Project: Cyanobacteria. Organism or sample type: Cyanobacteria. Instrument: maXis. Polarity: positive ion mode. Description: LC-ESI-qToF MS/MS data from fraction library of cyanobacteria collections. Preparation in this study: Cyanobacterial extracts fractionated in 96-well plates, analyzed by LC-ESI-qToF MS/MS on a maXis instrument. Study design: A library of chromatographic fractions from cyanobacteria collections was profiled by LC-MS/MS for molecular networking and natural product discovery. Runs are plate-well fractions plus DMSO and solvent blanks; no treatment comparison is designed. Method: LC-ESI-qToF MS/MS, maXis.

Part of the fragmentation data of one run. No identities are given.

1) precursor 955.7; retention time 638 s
- 227.0: 17
- 281.0: 6
- 362.9: 8
- 364.9: 5
- 536.6: 5
- 842.9: 5
- 902.5: 5
- 952.6: 6
- 954.2: 5
- 955.6: 100

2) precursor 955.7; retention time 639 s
- 56.6: 3
- 65.6: 3
- 226.9: 6
- 362.9: 2
- 522.6: 3
- 594.8: 2
- 884.6: 3
- 886.3: 3
- 953.7: 3
- 955.6: 100

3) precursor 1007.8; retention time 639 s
- 108.0: 7
- 191.0: 6
- 227.0: 22
- 838.9: 12
- 908.5: 7
- 939.6: 100
- 940.6: 87
- 941.6: 33
- 989.7: 8
- 1007.6: 37

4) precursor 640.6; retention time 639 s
- 226.9: 15
- 283.3: 13
- 313.2: 8
- 320.9: 8
- 339.3: 9
- 340.3: 8
- 362.9: 10
- 521.3: 10
- 640.4: 100
- 640.9: 55

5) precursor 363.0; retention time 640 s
- 46.5: 10
- 113.9: 11
- 159.0: 100
- 227.0: 90
- 229.0: 17
- 299.9: 11
- 360.3: 10
- 361.2: 15
- 363.2: 10
- 363.2: 11

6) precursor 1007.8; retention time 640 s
- 159.0: 10
- 226.9: 36
- 702.9: 13
- 710.1: 11
- 871.8: 10
- 939.6: 100
- 940.6: 62
- 941.6: 17
- 968.9: 10
- 1007.6: 40

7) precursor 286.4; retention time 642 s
- 109.1: 11
- 122.1: 9
- 127.1: 12
- 153.1: 12
- 254.3: 10
- 263.9: 13
- 283.2: 10
- 284.3: 58
- 284.3: 24
- 286.3: 100

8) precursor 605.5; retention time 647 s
- 106.0: 10
- 197.1: 17
- 201.0: 10
- 225.1: 14
- 227.0: 14
- 381.2: 12
- 483.3: 13
- 520.6: 11
- 603.4: 28
- 605.4: 100

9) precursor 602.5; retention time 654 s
- 159.0: 35
- 207.1: 20
- 225.1: 22
- 227.0: 41
- 299.1: 19
- 362.9: 19
- 398.8: 18
- 493.3: 19
- 600.4: 45
- 602.4: 100

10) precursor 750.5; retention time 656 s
- 227.0: 6
- 379.9: 4
- 693.3: 5
- 694.4: 5
- 695.3: 4
- 709.4: 100
- 710.4: 57
- 711.4: 51
- 712.4: 18
- 713.4: 4

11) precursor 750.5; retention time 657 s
- 226.9: 4
- 693.4: 8
- 695.3: 3
- 709.4: 100
- 710.4: 33
- 711.4: 48
- 712.4: 24
- 713.4: 6
- 746.8: 3
- 750.4: 3

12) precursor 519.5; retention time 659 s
- 169.0: 3
- 227.0: 4
- 256.5: 4
- 270.3: 16
- 336.4: 3
- 407.2: 6
- 495.9: 4
- 517.4: 4
- 519.4: 100
- 519.6: 5

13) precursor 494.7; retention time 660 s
- 159.0: 2
- 181.0: 1
- 226.9: 6
- 242.3: 2
- 294.9: 1
- 362.9: 1
- 378.8: 1
- 461.4: 1
- 492.5: 2
- 494.6: 100

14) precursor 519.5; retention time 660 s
- 270.3: 7
- 271.3: 3
- 330.8: 3
- 381.3: 3
- 407.2: 5
- 408.2: 4
- 446.5: 3
- 513.1: 3
- 519.4: 100
- 519.8: 3

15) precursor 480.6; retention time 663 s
- 141.0: 4
- 186.2: 4
- 206.9: 5
- 242.9: 6
- 256.3: 5
- 380.2: 6
- 441.3: 5
- 447.1: 7
- 477.1: 4
- 480.5: 100

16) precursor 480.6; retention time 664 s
- 131.0: 5
- 239.2: 5
- 242.3: 8
- 242.9: 5
- 256.3: 5
- 299.5: 5
- 366.7: 5
- 380.9: 5
- 441.3: 7
- 480.5: 100

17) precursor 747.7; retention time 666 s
- 226.9: 4
- 693.3: 5
- 694.4: 3
- 709.4: 100
- 710.4: 43
- 711.4: 35
- 712.4: 6
- 747.6: 4

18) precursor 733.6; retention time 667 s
- 159.0: 23
- 227.0: 100
- 315.3: 11
- 362.9: 23
- 430.9: 52
- 492.8: 10
- 673.5: 10
- 702.9: 16
- 728.8: 10
- 733.5: 16

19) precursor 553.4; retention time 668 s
- 254.3: 6
- 441.2: 13
- 442.2: 6
- 491.9: 6
- 497.3: 100
- 498.3: 41
- 499.3: 11
- 550.6: 13
- 551.7: 6
- 553.4: 6

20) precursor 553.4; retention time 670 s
- 284.9: 6
- 352.9: 6
- 441.2: 6
- 497.3: 100
- 498.3: 24
- 499.3: 11
- 515.0: 6
- 550.6: 6
- 550.6: 19
- 551.6: 8

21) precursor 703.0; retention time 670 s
- 159.0: 64
- 226.9: 89
- 361.1: 15
- 362.9: 33
- 363.9: 17
- 430.9: 100
- 498.9: 31
- 634.9: 16
- 669.5: 16
- 700.5: 16

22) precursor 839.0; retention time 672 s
- 97.1: 10
- 159.0: 29
- 227.0: 100
- 362.9: 33
- 363.9: 11
- 430.9: 33
- 566.9: 18
- 634.9: 22
- 702.9: 19
- 838.9: 11

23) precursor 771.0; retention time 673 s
- 147.1: 15
- 159.0: 43
- 227.0: 100
- 362.9: 49
- 430.9: 34
- 473.1: 28
- 474.1: 14
- 498.9: 40
- 566.9: 60
- 634.9: 35

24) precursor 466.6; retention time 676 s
- 163.9: 12
- 226.9: 17
- 228.2: 11
- 322.3: 11
- 400.8: 11
- 464.5: 11
- 466.3: 19
- 466.4: 12
- 466.5: 100
- 466.8: 18

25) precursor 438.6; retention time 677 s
- 159.0: 2
- 235.1: 2
- 242.3: 3
- 271.9: 3
- 312.6: 2
- 371.2: 4
- 371.5: 2
- 378.3: 2
- 435.2: 2
- 438.5: 100

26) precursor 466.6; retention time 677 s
- 61.3: 13
- 159.0: 8
- 227.0: 9
- 242.3: 13
- 352.8: 11
- 464.6: 8
- 466.3: 10
- 466.3: 8
- 466.5: 100
- 466.8: 9

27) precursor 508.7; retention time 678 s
- 230.9: 5
- 372.2: 3
- 394.9: 3
- 469.3: 5
- 470.3: 4
- 506.3: 5
- 506.6: 6
- 507.0: 4
- 508.3: 4
- 508.6: 100

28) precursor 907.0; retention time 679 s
- 159.0: 10
- 227.0: 100
- 228.0: 16
- 362.9: 17
- 430.9: 15
- 498.9: 12
- 520.2: 11
- 634.9: 12
- 702.9: 18
- 770.8: 23

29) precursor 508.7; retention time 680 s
- 227.0: 4
- 273.2: 3
- 440.1: 3
- 442.9: 3
- 467.3: 5
- 469.3: 7
- 469.8: 4
- 471.8: 4
- 506.6: 7
- 508.6: 100

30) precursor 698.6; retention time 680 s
- 159.0: 25
- 226.9: 100
- 228.0: 16
- 294.9: 19
- 362.9: 17
- 430.9: 52
- 566.9: 43
- 634.9: 19
- 698.5: 26
- 699.0: 28
